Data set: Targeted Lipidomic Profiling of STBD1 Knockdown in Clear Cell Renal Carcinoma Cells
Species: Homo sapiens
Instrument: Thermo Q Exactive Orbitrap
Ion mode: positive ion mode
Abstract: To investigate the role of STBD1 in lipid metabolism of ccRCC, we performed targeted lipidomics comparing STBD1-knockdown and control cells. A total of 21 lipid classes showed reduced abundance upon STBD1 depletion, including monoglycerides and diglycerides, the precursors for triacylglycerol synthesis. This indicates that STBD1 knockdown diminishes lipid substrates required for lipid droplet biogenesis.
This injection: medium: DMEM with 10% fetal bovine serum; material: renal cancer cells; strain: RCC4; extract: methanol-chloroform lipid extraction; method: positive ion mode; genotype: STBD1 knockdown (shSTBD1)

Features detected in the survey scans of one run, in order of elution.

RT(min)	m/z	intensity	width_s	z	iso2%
12.13	779.5122	1.9e5	8	1	27
12.13	691.5081	3.4e4	7	-	-
12.13	703.5837	2.8e4	21	-	-
12.13	918.6984	2.4e4	12	1	-
12.16	789.6865	2.6e5	12	1	10
12.16	675.5338	5.8e4	7	-	-
12.16	537.6095	4.5e4	7	-	-
12.16	742.6843	2.8e4	7	-	-
12.18	605.5133	9.4e4	8	-	-
12.21	669.5445	3.9e5	7	1	11
12.21	685.5189	9.7e4	7	1	-
12.21	664.5892	7.8e4	7	-	-
12.21	563.6254	3.5e4	7	-	-
12.24	631.5288	1.8e5	10	1	9
12.24	827.7037	5.3e4	13	-	-
12.24	647.5029	4.8e4	10	-	-
12.24	1199.8157	4.4e4	7	-	-
12.27	649.6983	5.4e4	8	1	-
12.27	1184.8041	4.5e4	7	-	-
12.27	1162.8212	4.3e4	7	-	-
12.30	657.5442	6.5e4	10	-	-
12.30	876.6854	3.1e4	23	1	-
12.30	694.6123	2.9e4	7	-	-
12.32	650.6452	5.6e5	8	1	11
12.32	668.6559	2.5e5	7	1	-
12.32	618.5805	2.4e5	8	1	-
12.32	596.5985	2.3e5	8	1	-
12.32	644.5962	2.0e5	7	1	-
12.32	801.6872	1.8e5	12	1	12
12.32	622.6143	1.4e5	7	-	-
12.32	690.6375	6.3e4	7	-	-
12.32	852.6529	6.2e4	10	-	-
12.32	823.6694	6.0e4	10	-	-
12.32	655.5667	5.1e4	7	-	-
12.32	892.6394	5.0e4	7	1	-
12.32	830.6657	4.2e4	22	1	-
12.32	894.6955	3.7e4	30	1	-
12.32	721.5078	2.6e4	15	-	-
12.32	896.6473	2.3e4	18	-	-
12.35	632.6346	2.3e5	8	1	-
12.35	1118.7937	2.0e5	7	1	24
12.35	677.5483	1.8e5	7	1	-
12.35	683.6821	1.1e5	7	-	-
12.35	508.5460	9.7e4	7	-	-
12.35	800.6537	9.6e4	18	1	-
12.35	1226.7741	8.9e4	7	-	-
12.35	1216.7461	7.8e4	7	-	-
12.35	902.6678	6.9e4	7	1	-
12.35	856.6798	6.2e4	16	1	-
12.35	473.2653	5.6e4	10	-	-
12.35	693.5229	4.8e4	8	-	-
12.35	935.7066	4.3e4	7	-	-
12.38	624.6295	3.4e5	8	1	-
12.38	824.6385	1.5e5	6	-	-
12.38	593.5987	6.6e4	8	-	-
12.38	866.6237	4.3e4	7	-	-
12.38	211.1694	2.2e4	35	-	-
12.41	688.6215	1.3e5	7	1	-
12.41	648.6297	1.3e5	11	1	-
12.41	666.6400	3.5e4	7	-	-
12.43	873.2682	2.4e5	8	-	-
12.43	874.2683	2.4e5	7	1	40
12.43	831.2442	1.1e5	7	-	-
12.43	670.6115	8.7e4	17	1	-
12.43	635.6813	8.4e4	7	-	-
12.43	850.6313	4.2e4	7	-	-
12.43	218.9199	4.1e4	31	-	-
12.43	488.8728	2.9e4	36	-	-
12.43	295.9567	2.7e4	56	-	-
12.43	294.9391	2.4e4	13	-	-
12.43	251.1642	2.4e4	54	-	-
12.46	846.6788	4.8e5	8	1	15
12.46	616.6036	2.6e5	7	1	-
12.46	634.6143	2.3e5	7	1	-
12.46	806.6875	6.3e4	7	-	-
12.46	672.5700	6.2e4	7	-	-
12.46	250.1778	5.7e4	132	-	-
12.46	813.6848	4.6e4	23	-	-
12.46	901.6700	3.8e4	15	-	-
12.46	640.6248	3.2e4	7	-	-
12.46	718.6317	3.2e4	7	-	-
12.46	453.1682	2.9e4	31	-	-
12.46	811.7871	2.4e4	8	-	-
12.46	280.8903	2.2e4	41	-	-
12.49	779.5112	1.4e5	7	1	-
12.49	824.6994	1.3e5	7	1	-
12.49	695.5616	8.6e4	8	1	-
12.52	630.5806	1.5e5	6	1	-
12.52	679.5639	1.2e5	10	-	-
12.52	590.5883	6.5e4	6	1	-
12.52	651.5338	5.6e4	6	-	-
12.52	608.5986	5.4e4	6	-	-
12.54	798.6831	4.6e5	8	1	16
12.54	780.6721	2.1e5	8	1	-
12.54	1000.7679	1.1e5	6	1	-
12.54	669.5443	1.1e5	6	1	-
12.54	1022.7495	9.8e4	8	-	-
12.54	668.6560	4.9e4	6	-	-
12.54	636.6295	4.1e4	7	-	-
12.54	217.1051	2.4e4	62	-	-
12.54	870.5593	2.2e4	10	-	-
12.57	679.5861	4.9e5	7	1	10
12.57	758.6067	3.8e5	13	1	-
12.57	852.6905	2.3e5	8	1	21
12.57	830.7094	1.4e5	8	-	-
12.57	780.5890	1.1e5	13	1	-
12.57	802.5713	6.4e4	13	1	-
12.57	836.6405	6.4e4	7	-	-
12.57	639.5929	5.3e4	7	-	-
12.57	732.5903	3.1e4	11	1	-
12.57	944.7117	2.7e4	15	1	-
12.60	721.5726	1.3e5	7	1	-
12.60	682.6128	6.8e4	10	1	-
12.60	716.6197	4.0e4	10	-	-
12.60	737.5477	3.0e4	20	-	-
12.60	798.6365	2.9e4	29	-	-
12.63	956.7410	4.5e5	8	1	18
12.63	632.6349	3.7e5	7	1	-
12.63	802.6685	2.6e5	20	1	-
12.63	1064.7210	2.3e5	7	1	22
12.63	650.6455	1.9e5	7	1	-
12.63	508.5461	1.5e5	8	1	-
12.63	1054.6923	1.4e5	8	1	50
12.63	776.6533	1.4e5	25	1	-
12.63	824.6490	5.0e4	16	1	-
12.63	878.7010	2.5e4	23	-	-
12.65	577.5175	6.3e5	7	1	-
12.65	656.5962	2.0e5	7	1	-
12.65	663.7132	1.5e5	7	1	-
12.65	705.6020	7.2e4	7	1	-
12.65	616.6040	5.5e4	7	-	-
12.65	900.6690	2.2e4	23	-	-
12.68	603.5330	3.6e5	12	1	8
12.68	1174.0569	1.0e5	7	-	-
12.68	641.5936	6.0e4	11	-	-
12.68	537.5232	3.3e4	7	-	-
12.71	1138.8197	1.9e5	8	1	-
12.71	720.7344	1.8e5	6	1	-
12.71	619.6124	1.7e5	6	1	-
12.71	1160.8017	1.6e5	6	1	-
12.71	1200.0728	1.0e5	8	1	-
12.71	646.6107	7.5e4	8	1	-
12.71	356.9095	3.6e4	11	-	-
12.71	621.6659	2.9e4	15	-	-
12.71	279.1953	2.8e4	55	-	-
12.73	635.5017	4.7e5	10	1	11
12.73	687.5143	3.6e5	8	1	-
12.73	874.6542	3.4e5	13	1	24
12.73	579.5358	2.8e5	7	1	-
12.73	760.6219	2.7e5	11	1	9
12.73	288.9221	2.3e5	61	-	-
12.73	679.5626	1.9e5	8	-	-
12.73	614.5726	1.4e5	7	-	-
12.73	677.4859	1.3e5	8	1	-
12.73	294.9519	1.0e5	59	-	-
12.73	216.9228	9.4e4	54	-	-
12.73	784.6219	9.2e4	15	1	-
12.73	653.5483	8.5e4	7	-	-
12.73	681.4984	7.8e4	7	-	-
12.73	749.4858	7.4e4	8	-	-
12.73	782.6037	7.2e4	11	1	-
12.73	828.6845	7.1e4	20	1	-
12.73	362.9264	6.2e4	23	-	-
12.73	750.4072	6.2e4	8	-	-
12.73	680.4822	5.7e4	11	-	-
12.73	703.6264	4.8e4	7	-	-
12.73	804.5857	4.5e4	13	-	-
12.73	704.5054	4.2e4	8	1	-
12.73	763.5948	3.4e4	10	-	-
12.73	342.3087	3.3e4	10	-	-
12.73	294.9390	3.2e4	10	-	-
12.73	709.5159	2.9e4	15	-	-
12.73	871.8821	2.8e4	32	-	-
12.73	734.6057	2.8e4	8	-	-
12.73	254.2478	2.8e4	65	-	-
12.73	242.1207	2.3e4	44	-	-
12.73	290.2114	2.3e4	13	-	-
12.73	546.4008	2.2e4	21	-	-
12.73	562.4029	2.1e4	10	-	-
12.73	429.4054	2.1e4	20	-	-
12.76	226.9515	2.2e5	56	-	-
12.76	1242.0829	1.5e5	8	1	44
12.76	896.6374	1.2e5	13	1	26
12.76	841.7166	1.1e5	10	1	-
12.76	640.5881	8.9e4	10	-	-
12.76	629.5485	8.7e4	8	1	-
12.76	918.6181	6.9e4	13	1	-
12.76	339.2896	6.3e4	13	-	-
12.76	352.8977	5.9e4	15	-	-
12.76	647.5172	5.3e4	8	-	-
12.76	420.8853	4.7e4	39	-	-
12.76	892.4115	4.3e4	6	-	-
12.76	940.5999	4.2e4	19	-	-
12.76	424.8968	4.0e4	23	-	-
12.76	722.5290	3.9e4	16	-	-
12.76	410.8565	3.9e4	25	-	-
12.76	414.8685	3.8e4	23	-	-
12.76	436.4447	3.3e4	13	-	-
12.76	367.3209	3.0e4	6	-	-
12.76	689.6453	2.9e4	11	-	-
